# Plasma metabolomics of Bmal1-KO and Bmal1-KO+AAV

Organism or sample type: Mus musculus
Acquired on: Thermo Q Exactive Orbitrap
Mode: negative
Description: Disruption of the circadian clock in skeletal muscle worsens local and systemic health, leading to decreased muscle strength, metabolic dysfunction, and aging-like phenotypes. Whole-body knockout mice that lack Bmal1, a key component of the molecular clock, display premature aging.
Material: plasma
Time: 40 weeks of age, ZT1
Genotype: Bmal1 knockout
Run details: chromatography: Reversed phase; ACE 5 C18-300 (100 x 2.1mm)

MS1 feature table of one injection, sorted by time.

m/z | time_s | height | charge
802.814 | 40 | 1.7e5 | -
763.842 | 40 | 1.5e5 | -
823.844 | 40 | 1.3e5 | 2
721.861 | 40 | 1.1e5 | 1
938.789 | 40 | 1.1e5 | -
729.850 | 40 | 1.1e5 | -
156.975 | 41 | 5.0e5 | -
865.824 | 41 | 1.4e5 | -
891.828 | 41 | 1.1e5 | -
860.847 | 41 | 6.7e5 | -
928.835 | 41 | 3.3e5 | 1
831.830 | 41 | 1.7e5 | -
793.863 | 41 | 1.7e5 | 1
758.871 | 41 | 1.5e5 | 2
857.838 | 41 | 1.5e5 | -
380.907 | 41 | 1.3e5 | -
805.821 | 41 | 1.2e5 | 1
944.808 | 41 | 5.3e5 | -
246.945 | 41 | 4.0e5 | -
797.838 | 41 | 1.7e5 | 1
382.920 | 41 | 1.4e5 | -
450.905 | 41 | 1.1e5 | -
516.884 | 41 | 1.0e5 | -
314.932 | 41 | 4.7e5 | -
952.794 | 41 | 1.7e5 | -
873.810 | 41 | 1.1e5 | -
911.315 | 41 | 1.1e5 | 2
741.347 | 41 | 1.0e5 | -
996.820 | 41 | 1.0e5 | -
416.883 | 41 | 5.7e5 | 1
800.847 | 41 | 4.3e5 | 1
842.830 | 41 | 3.9e5 | -
766.852 | 41 | 3.4e5 | 1
960.782 | 41 | 3.4e5 | 1
816.820 | 41 | 3.0e5 | 1
868.835 | 41 | 2.9e5 | -
698.864 | 41 | 2.8e5 | 1
910.818 | 41 | 2.4e5 | 1
918.801 | 41 | 2.3e5 | 1
748.832 | 41 | 2.0e5 | -
